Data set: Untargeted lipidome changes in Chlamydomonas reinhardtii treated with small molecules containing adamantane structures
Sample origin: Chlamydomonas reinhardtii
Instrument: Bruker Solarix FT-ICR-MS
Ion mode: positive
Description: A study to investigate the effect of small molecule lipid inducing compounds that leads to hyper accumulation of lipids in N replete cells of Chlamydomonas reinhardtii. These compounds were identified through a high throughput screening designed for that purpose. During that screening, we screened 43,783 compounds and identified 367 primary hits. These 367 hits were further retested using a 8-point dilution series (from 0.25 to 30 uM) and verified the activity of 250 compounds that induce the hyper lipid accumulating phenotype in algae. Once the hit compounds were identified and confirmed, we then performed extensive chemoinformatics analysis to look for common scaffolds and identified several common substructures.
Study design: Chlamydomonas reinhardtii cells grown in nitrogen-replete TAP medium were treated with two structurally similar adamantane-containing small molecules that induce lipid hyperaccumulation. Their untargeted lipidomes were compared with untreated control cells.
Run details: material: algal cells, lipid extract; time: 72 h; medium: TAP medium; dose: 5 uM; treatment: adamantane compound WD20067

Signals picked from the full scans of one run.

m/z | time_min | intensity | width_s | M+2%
1936.273 | 0.12 | 5.9e6 | 6 | -
647.812 | 0.13 | 2.3e6 | 5 | -
1927.961 | 0.19 | 4.2e6 | 9 | -
647.720 | 0.19 | 2.4e6 | 6 | -
1932.082 | 0.22 | 5.2e6 | 3 | -
647.608 | 0.24 | 2.0e6 | 5 | -
647.209 | 0.29 | 2.2e6 | 3 | -
1936.276 | 0.34 | 5.8e6 | 5 | -
1932.102 | 0.34 | 5.2e6 | 5 | -
647.598 | 0.34 | 1.9e6 | 5 | -
1932.133 | 0.41 | 5.1e6 | 3 | -
1927.984 | 0.41 | 4.3e6 | 29 | -
1940.500 | 0.43 | 4.5e6 | 3 | -
1923.836 | 0.43 | 2.8e6 | 3 | -
647.703 | 0.50 | 2.7e6 | 7 | -
1936.316 | 0.54 | 5.9e6 | 23 | -
1940.506 | 0.61 | 4.6e6 | 21 | -
648.175 | 0.65 | 1.9e6 | 5 | -
1923.841 | 0.68 | 2.9e6 | 17 | -
647.762 | 0.70 | 2.2e6 | 7 | -
647.719 | 0.72 | 2.2e6 | 4 | -
648.187 | 0.72 | 2.0e6 | 4 | -
1944.720 | 0.74 | 2.7e6 | 25 | -
1927.966 | 0.85 | 4.3e6 | 5 | -
1944.686 | 0.85 | 2.9e6 | 19 | -
647.687 | 0.91 | 2.8e6 | 9 | -
1923.816 | 0.95 | 3.0e6 | 19 | -
1932.069 | 0.96 | 5.4e6 | 7 | -
1940.434 | 0.96 | 4.8e6 | 6 | -
1927.911 | 0.96 | 4.1e6 | 6 | -
1944.645 | 0.96 | 2.8e6 | 7 | -
1923.779 | 1.00 | 2.8e6 | 7 | -
647.720 | 1.06 | 2.4e6 | 5 | -
647.785 | 1.12 | 2.1e6 | 5 | -
1940.501 | 1.15 | 4.7e6 | 4 | -
647.731 | 1.16 | 2.5e6 | 6 | -
647.778 | 1.18 | 2.0e6 | 7 | -
1936.348 | 1.20 | 5.8e6 | 3 | -
1940.541 | 1.21 | 4.6e6 | 3 | -
1928.018 | 1.21 | 4.1e6 | 3 | -
1932.143 | 1.26 | 5.1e6 | 5 | -
1940.510 | 1.32 | 4.6e6 | 5 | -
1936.287 | 1.35 | 5.9e6 | 4 | -
1927.958 | 1.37 | 4.2e6 | 4 | -
1944.715 | 1.39 | 2.9e6 | 12 | -
1923.845 | 1.39 | 2.8e6 | 12 | -
648.041 | 1.43 | 1.8e6 | 8 | -
648.064 | 1.44 | 2.5e6 | 2 | -
648.530 | 1.44 | 1.9e6 | 2 | -
647.594 | 1.44 | 1.9e6 | 2 | -
1928.003 | 1.47 | 4.2e6 | 9 | -
1944.734 | 1.47 | 2.9e6 | 9 | -
1936.325 | 1.49 | 5.9e6 | 11 | -
648.560 | 1.49 | 1.9e6 | 5 | -
1932.143 | 1.50 | 5.3e6 | 29 | -
648.130 | 1.56 | 2.2e6 | 6 | -
648.599 | 1.56 | 2.0e6 | 5 | -
1927.986 | 1.71 | 4.3e6 | 17 | -
648.534 | 1.73 | 2.2e6 | 10 | -
648.062 | 1.75 | 2.7e6 | 8 | -
647.594 | 1.75 | 2.1e6 | 7 | -
648.085 | 1.81 | 2.7e6 | 5 | -
648.555 | 1.81 | 2.3e6 | 4 | -
647.617 | 1.81 | 2.1e6 | 5 | -
648.014 | 1.84 | 2.3e6 | 5 | -
647.966 | 1.86 | 2.9e6 | 7 | -
1944.702 | 1.90 | 2.7e6 | 3 | -
1936.300 | 1.91 | 5.9e6 | 3 | -
1932.146 | 1.95 | 5.3e6 | 7 | -
1927.981 | 1.95 | 4.4e6 | 59 | -
1940.511 | 1.96 | 4.7e6 | 39 | -
647.990 | 1.97 | 2.5e6 | 6 | -
648.458 | 1.97 | 2.1e6 | 7 | -
647.521 | 1.97 | 2.0e6 | 3 | -
648.190 | 2.15 | 2.4e6 | 5 | -
1932.134 | 2.17 | 5.4e6 | 53 | -
1940.465 | 2.20 | 4.8e6 | 12 | -
1944.710 | 2.21 | 2.9e6 | 53 | -
648.082 | 2.21 | 1.8e6 | 5 | -
1927.951 | 2.23 | 4.3e6 | 11 | -
1932.106 | 2.25 | 5.3e6 | 11 | -
647.644 | 2.25 | 1.9e6 | 4 | -
647.744 | 2.27 | 2.4e6 | 3 | -
1936.276 | 2.28 | 6.0e6 | 12 | -
1944.678 | 2.31 | 2.8e6 | 12 | -
1936.308 | 2.37 | 6.0e6 | 45 | -
1940.499 | 2.42 | 4.8e6 | 41 | -
648.315 | 2.46 | 2.5e6 | 4 | -
648.784 | 2.46 | 2.1e6 | 4 | -
648.728 | 2.49 | 2.0e6 | 3 | -
648.262 | 2.51 | 2.3e6 | 7 | -
647.795 | 2.51 | 1.9e6 | 5 | -
648.801 | 2.55 | 1.9e6 | 8 | -
648.340 | 2.56 | 2.5e6 | 4 | -
1932.081 | 2.57 | 5.3e6 | 7 | -
1944.654 | 2.57 | 2.9e6 | 7 | -
648.815 | 2.61 | 2.1e6 | 11 | -
647.878 | 2.61 | 1.9e6 | 7 | -
1923.842 | 2.75 | 3.0e6 | 41 | -
648.257 | 2.78 | 2.0e6 | 3 | -
648.701 | 2.80 | 1.8e6 | 7 | -
648.752 | 2.85 | 1.8e6 | 5 | -
1936.313 | 2.87 | 6.1e6 | 17 | -
648.410 | 2.89 | 2.0e6 | 3 | -
1944.719 | 2.90 | 2.8e6 | 4 | -
1940.478 | 3.02 | 4.7e6 | 9 | -
1944.690 | 3.08 | 2.8e6 | 9 | -
647.974 | 3.09 | 1.9e6 | 4 | -
1936.324 | 3.13 | 5.9e6 | 5 | -
1944.729 | 3.13 | 2.8e6 | 9 | -
648.921 | 3.15 | 2.1e6 | 5 | -
1932.151 | 3.17 | 5.3e6 | 5 | -
648.376 | 3.20 | 2.5e6 | 5 | -
647.906 | 3.20 | 2.0e6 | 3 | -
1932.174 | 3.24 | 5.3e6 | 5 | -
1928.018 | 3.25 | 4.3e6 | 5 | -
648.203 | 3.29 | 2.4e6 | 9 | -
1936.329 | 3.33 | 6.0e6 | 19 | -
1923.863 | 3.37 | 3.0e6 | 19 | -
647.931 | 3.44 | 2.3e6 | 3 | -
1944.729 | 3.45 | 2.9e6 | 17 | -
648.342 | 3.51 | 2.5e6 | 5 | -
648.814 | 3.51 | 1.9e6 | 7 | -
1936.289 | 3.57 | 6.0e6 | 11 | -
1944.728 | 3.75 | 2.8e6 | 13 | -
648.224 | 3.76 | 2.6e6 | 7 | -
1927.999 | 3.79 | 4.4e6 | 14 | -
648.186 | 3.85 | 3.0e6 | 4 | -
648.655 | 3.85 | 2.4e6 | 6 | -
1936.324 | 3.86 | 6.1e6 | 14 | -
1932.153 | 3.86 | 5.5e6 | 14 | -
1923.860 | 3.86 | 3.2e6 | 16 | -
1928.003 | 4.00 | 4.4e6 | 14 | -
1932.158 | 4.02 | 5.3e6 | 14 | -
648.051 | 4.05 | 2.5e6 | 5 | -
1940.521 | 4.07 | 4.7e6 | 14 | -
1936.331 | 4.08 | 6.0e6 | 14 | -
648.489 | 4.08 | 1.9e6 | 4 | -
647.552 | 4.08 | 1.8e6 | 7 | -
648.611 | 4.15 | 2.3e6 | 4 | -
1944.731 | 4.17 | 2.8e6 | 14 | -
1923.867 | 4.18 | 3.0e6 | 14 | -
1940.553 | 4.21 | 4.6e6 | 7 | -
647.797 | 4.31 | 1.9e6 | 7 | -
1936.338 | 4.32 | 5.8e6 | 6 | -
1944.735 | 4.33 | 2.7e6 | 5 | -
1940.526 | 4.36 | 4.5e6 | 5 | -
1923.871 | 4.37 | 2.8e6 | 5 | -
1932.162 | 4.38 | 5.3e6 | 5 | -
648.170 | 4.43 | 2.8e6 | 7 | -
1928.017 | 4.46 | 4.2e6 | 7 | -
1944.737 | 4.47 | 2.8e6 | 4 | -
648.193 | 4.67 | 2.3e6 | 5 | -
1923.867 | 4.69 | 2.9e6 | 7 | -
1936.327 | 4.70 | 5.8e6 | 9 | -
1928.002 | 4.70 | 4.3e6 | 13 | -
1940.527 | 4.72 | 4.6e6 | 11 | -
648.374 | 4.76 | 2.4e6 | 3 | -
647.906 | 4.76 | 2.1e6 | 3 | -
1923.787 | 4.88 | 3.0e6 | 9 | -
1944.654 | 4.88 | 2.8e6 | 9 | -
1923.825 | 4.89 | 2.9e6 | 19 | -
1932.078 | 4.91 | 5.3e6 | 9 | -
648.394 | 4.93 | 2.9e6 | 7 | -
1936.291 | 5.04 | 6.0e6 | 19 | -
1944.691 | 5.11 | 3.0e6 | 24 | -
647.821 | 5.17 | 2.0e6 | 9 | -
1923.839 | 5.21 | 2.9e6 | 7 | -
648.342 | 5.21 | 2.4e6 | 8 | -
648.812 | 5.21 | 2.0e6 | 6 | -
647.874 | 5.21 | 1.9e6 | 7 | -
1927.966 | 5.22 | 4.3e6 | 27 | -
1944.714 | 5.23 | 2.7e6 | 7 | -
1944.686 | 5.34 | 3.0e6 | 42 | -
1936.282 | 5.37 | 5.9e6 | 42 | -
1940.475 | 5.48 | 4.9e6 | 46 | -
648.194 | 5.54 | 2.0e6 | 7 | -
648.601 | 5.58 | 1.9e6 | 5 | -
647.647 | 5.63 | 2.1e6 | 7 | -
648.390 | 5.79 | 1.9e6 | 6 | -
1927.952 | 5.88 | 4.3e6 | 42 | -
647.800 | 5.88 | 2.0e6 | 7 | -
1932.044 | 5.92 | 5.2e6 | 4 | -
648.363 | 5.95 | 2.7e6 | 3 | -
648.832 | 5.95 | 2.2e6 | 3 | -
1923.813 | 6.00 | 3.0e6 | 46 | -
648.700 | 6.02 | 2.1e6 | 3 | -
1932.044 | 6.09 | 5.3e6 | 8 | -
1923.750 | 6.10 | 3.1e6 | 8 | -
1940.411 | 6.11 | 4.6e6 | 8 | -
1944.625 | 6.11 | 2.8e6 | 5 | -
1936.218 | 6.13 | 5.9e6 | 8 | -
1936.169 | 6.16 | 5.8e6 | 5 | -
648.630 | 6.19 | 2.2e6 | 7 | -
1932.040 | 6.25 | 5.3e6 | 9 | -
649.095 | 6.31 | 1.9e6 | 4 | -
1940.405 | 6.32 | 4.6e6 | 9 | -
1927.883 | 6.33 | 4.2e6 | 9 | -
648.595 | 6.34 | 2.0e6 | 5 | -
1923.746 | 6.35 | 2.9e6 | 9 | -
648.098 | 6.39 | 1.9e6 | 5 | -
649.036 | 6.39 | 1.8e6 | 5 | -
1923.774 | 6.42 | 3.1e6 | 8 | -
1936.244 | 6.44 | 5.9e6 | 17 | -
1944.646 | 6.44 | 2.9e6 | 8 | -
1927.912 | 6.46 | 4.4e6 | 8 | -
1932.070 | 6.57 | 5.3e6 | 17 | -
1927.919 | 6.58 | 4.4e6 | 7 | -
1944.653 | 6.58 | 2.8e6 | 7 | -
1927.904 | 6.68 | 4.2e6 | 7 | -
649.063 | 6.71 | 2.2e6 | 7 | -
1936.237 | 6.72 | 6.0e6 | 7 | -
1944.638 | 6.75 | 2.9e6 | 9 | -
648.676 | 6.75 | 2.8e6 | 4 | -
1932.059 | 6.77 | 5.2e6 | 9 | -
1940.430 | 6.77 | 4.5e6 | 7 | -
1923.771 | 6.77 | 3.0e6 | 18 | -
649.153 | 6.77 | 2.1e6 | 5 | -
648.687 | 6.78 | 2.3e6 | 4 | -
648.216 | 6.78 | 1.8e6 | 3 | -
649.117 | 6.80 | 2.0e6 | 7 | -
648.581 | 6.95 | 2.8e6 | 3 | -
648.985 | 6.99 | 2.0e6 | 3 | -
1940.463 | 7.02 | 4.8e6 | 40 | -
648.567 | 7.02 | 2.8e6 | 4 | -
649.032 | 7.12 | 1.9e6 | 7 | -
1944.677 | 7.21 | 3.0e6 | 34 | -
1932.095 | 7.26 | 5.3e6 | 40 | -
1936.228 | 7.29 | 6.0e6 | 9 | -
1940.421 | 7.33 | 4.9e6 | 9 | -
1927.897 | 7.33 | 4.5e6 | 9 | -
1944.633 | 7.33 | 2.9e6 | 9 | -
1923.802 | 7.43 | 3.0e6 | 40 | -
648.967 | 7.46 | 1.8e6 | 9 | -
648.497 | 7.47 | 2.3e6 | 9 | -
648.444 | 7.50 | 2.1e6 | 4 | -
1923.769 | 7.54 | 3.0e6 | 9 | -
1936.271 | 7.55 | 5.9e6 | 40 | -
648.440 | 7.59 | 2.7e6 | 4 | -
648.485 | 7.62 | 2.3e6 | 3 | -
648.381 | 7.69 | 2.3e6 | 3 | -
1923.856 | 7.72 | 2.8e6 | 4 | -
648.573 | 7.79 | 2.2e6 | 5 | -
648.536 | 7.80 | 2.2e6 | 4 | -
648.964 | 7.95 | 1.8e6 | 5 | -
1936.312 | 7.96 | 5.9e6 | 12 | -
1944.710 | 7.96 | 2.9e6 | 8 | -
1923.840 | 7.97 | 3.0e6 | 11 | -
1927.975 | 7.98 | 4.3e6 | 8 | -
1932.136 | 8.08 | 5.3e6 | 14 | -
1944.716 | 8.21 | 3.0e6 | 14 | -
1923.844 | 8.25 | 3.0e6 | 14 | -
1936.312 | 8.28 | 6.0e6 | 14 | -
1940.504 | 8.28 | 4.7e6 | 14 | -
648.630 | 8.30 | 2.6e6 | 13 | -
1936.283 | 8.31 | 6.0e6 | 9 | -
1923.792 | 8.31 | 2.9e6 | 4 | -
649.105 | 8.34 | 2.1e6 | 9 | -
648.168 | 8.34 | 2.0e6 | 4 | -
1944.683 | 8.45 | 2.8e6 | 9 | -
648.679 | 8.46 | 2.1e6 | 5 | -
1940.456 | 8.54 | 4.6e6 | 12 | -
648.796 | 8.56 | 2.0e6 | 4 | -
1923.774 | 8.61 | 3.1e6 | 7 | -
648.409 | 8.61 | 2.6e6 | 5 | -
648.876 | 8.61 | 2.1e6 | 9 | -
647.938 | 8.61 | 2.0e6 | 5 | -
1927.936 | 8.62 | 4.2e6 | 12 | -
1923.799 | 8.62 | 3.0e6 | 12 | -
648.453 | 8.62 | 2.3e6 | 6 | -
648.923 | 8.62 | 2.1e6 | 7 | -
1944.666 | 8.65 | 2.9e6 | 33 | -
648.427 | 8.67 | 2.6e6 | 4 | -
648.897 | 8.67 | 2.2e6 | 7 | -
647.959 | 8.67 | 2.2e6 | 5 | -
648.228 | 8.80 | 2.3e6 | 10 | -
1932.092 | 8.82 | 5.3e6 | 43 | -
1940.453 | 8.82 | 4.7e6 | 21 | -
1936.262 | 8.83 | 6.0e6 | 34 | -
1927.876 | 8.92 | 4.4e6 | 7 | -
1923.737 | 8.92 | 3.0e6 | 7 | -
1944.606 | 8.92 | 2.9e6 | 7 | -
647.720 | 8.92 | 2.2e6 | 3 | -
1923.795 | 8.95 | 3.0e6 | 21 | -
1936.204 | 8.96 | 6.0e6 | 7 | -
1927.932 | 8.97 | 4.3e6 | 21 | -
647.663 | 8.99 | 1.8e6 | 5 | -
647.679 | 9.03 | 2.2e6 | 7 | -
648.622 | 9.03 | 2.2e6 | 6 | -
648.153 | 9.06 | 2.8e6 | 7 | -
1923.799 | 9.08 | 3.0e6 | 7 | -
1932.098 | 9.13 | 5.3e6 | 7 | -
1944.670 | 9.13 | 2.9e6 | 7 | -
648.232 | 9.13 | 1.8e6 | 4 | -
1936.304 | 9.15 | 5.8e6 | 19 | -
648.191 | 9.15 | 1.9e6 | 7 | -
648.285 | 9.21 | 2.5e6 | 6 | -
648.758 | 9.21 | 1.9e6 | 6 | -
1927.986 | 9.26 | 4.4e6 | 7 | -
1923.848 | 9.26 | 3.0e6 | 7 | -
1940.491 | 9.30 | 4.6e6 | 9 | -
1944.707 | 9.32 | 3.0e6 | 18 | -
648.310 | 9.32 | 2.7e6 | 3 | -
647.841 | 9.32 | 2.2e6 | 5 | -
648.246 | 9.37 | 2.7e6 | 6 | -
648.715 | 9.37 | 2.3e6 | 7 | -
647.779 | 9.37 | 2.2e6 | 6 | -
648.782 | 9.39 | 1.8e6 | 6 | -
1936.296 | 9.41 | 5.8e6 | 9 | -
1932.126 | 9.41 | 5.2e6 | 9 | -
648.284 | 9.42 | 2.5e6 | 5 | -
648.754 | 9.42 | 2.1e6 | 9 | -
647.815 | 9.42 | 2.1e6 | 8 | -
1944.722 | 9.50 | 2.8e6 | 13 | -
1927.989 | 9.56 | 4.3e6 | 13 | -
647.696 | 9.56 | 1.9e6 | 5 | -
1932.145 | 9.58 | 5.4e6 | 13 | -
647.814 | 9.62 | 2.2e6 | 3 | -
648.752 | 9.62 | 2.1e6 | 3 | -
1944.683 | 9.66 | 2.8e6 | 4 | -
1928.027 | 9.75 | 4.3e6 | 7 | -
648.780 | 9.75 | 2.1e6 | 3 | -
1923.888 | 9.77 | 3.0e6 | 7 | -
1936.358 | 9.79 | 5.8e6 | 7 | -
1932.184 | 9.79 | 5.4e6 | 7 | -
1940.550 | 9.81 | 4.7e6 | 7 | -
1932.153 | 9.87 | 5.4e6 | 20 | -
1936.322 | 10.01 | 5.9e6 | 20 | -
648.284 | 10.05 | 2.6e6 | 4 | -
648.755 | 10.05 | 2.2e6 | 5 | -
647.816 | 10.05 | 2.0e6 | 5 | -
1927.992 | 10.09 | 4.5e6 | 20 | -
1936.345 | 10.10 | 5.8e6 | 5 | -
1940.513 | 10.11 | 4.8e6 | 20 | -
648.244 | 10.11 | 2.1e6 | 5 | -
648.262 | 10.12 | 2.6e6 | 4 | -
647.794 | 10.12 | 2.3e6 | 4 | -
648.734 | 10.12 | 2.2e6 | 5 | -
1944.725 | 10.15 | 2.9e6 | 20 | -
648.298 | 10.15 | 2.3e6 | 4 | -
1936.349 | 10.24 | 6.0e6 | 41 | -
1932.183 | 10.24 | 5.4e6 | 19 | -
648.222 | 10.28 | 2.3e6 | 7 | -
1928.026 | 10.31 | 4.4e6 | 38 | -
648.274 | 10.34 | 2.5e6 | 7 | -
648.744 | 10.34 | 2.1e6 | 9 | -
1944.763 | 10.41 | 2.9e6 | 17 | -
1940.542 | 10.46 | 4.9e6 | 41 | -
648.352 | 10.46 | 2.6e6 | 5 | -
648.290 | 10.54 | 2.7e6 | 5 | -
648.288 | 10.62 | 2.1e6 | 6 | -
1923.885 | 10.63 | 3.1e6 | 41 | -
648.311 | 10.69 | 2.3e6 | 9 | -
1932.174 | 10.70 | 5.3e6 | 19 | -
648.331 | 10.71 | 1.8e6 | 6 | -
647.843 | 10.75 | 1.9e6 | 10 | -
648.781 | 10.75 | 1.8e6 | 10 | -
1927.985 | 10.76 | 4.4e6 | 27 | -
1923.851 | 10.92 | 3.1e6 | 24 | -
648.750 | 10.99 | 2.5e6 | 9 | -
1940.505 | 11.04 | 4.7e6 | 24 | -
647.810 | 11.06 | 2.4e6 | 5 | -
648.372 | 11.14 | 1.9e6 | 2 | -
1932.139 | 11.16 | 5.3e6 | 27 | -
1944.659 | 11.22 | 3.0e6 | 48 | -
1923.770 | 11.26 | 3.0e6 | 7 | -
1944.629 | 11.26 | 2.9e6 | 7 | -
1927.903 | 11.30 | 4.3e6 | 7 | -
1936.262 | 11.34 | 5.9e6 | 48 | -
1923.804 | 11.46 | 2.9e6 | 28 | -
648.362 | 11.48 | 2.0e6 | 5 | -
648.445 | 11.55 | 2.1e6 | 3 | -
1923.757 | 11.65 | 3.0e6 | 9 | -
648.489 | 11.65 | 2.0e6 | 3 | -
1932.088 | 11.69 | 5.3e6 | 48 | -
648.471 | 11.72 | 2.2e6 | 6 | -
647.939 | 11.73 | 1.9e6 | 9 | -
648.878 | 11.73 | 1.8e6 | 10 | -
1940.452 | 11.76 | 4.7e6 | 40 | -
1927.926 | 11.85 | 4.4e6 | 29 | -
1927.898 | 11.88 | 4.3e6 | 14 | -
1923.796 | 11.89 | 3.0e6 | 16 | -
648.700 | 11.93 | 2.2e6 | 7 | -
1936.232 | 11.97 | 5.9e6 | 27 | -
648.299 | 12.10 | 2.4e6 | 7 | -
1923.768 | 12.18 | 3.0e6 | 27 | -
795.310 | 12.19 | 3.3e6 | 9 | -
791.356 | 12.23 | 5.8e6 | 3 | -
790.319 | 12.23 | 3.8e6 | 9 | -
790.265 | 12.23 | 3.2e6 | 7 | -
1181.424 | 12.23 | 1.9e6 | 7 | -
790.353 | 12.24 | 7.2e6 | 8 | -
395.169 | 12.24 | 2.1e6 | 4 | -
648.759 | 12.24 | 2.0e6 | 5 | -
1927.915 | 12.25 | 4.3e6 | 14 | -
1932.058 | 12.36 | 5.3e6 | 21 | -
1940.418 | 12.37 | 4.7e6 | 11 | -
1927.905 | 12.38 | 4.3e6 | 21 | -
648.339 | 12.39 | 2.5e6 | 5 | -
648.807 | 12.39 | 2.3e6 | 4 | -
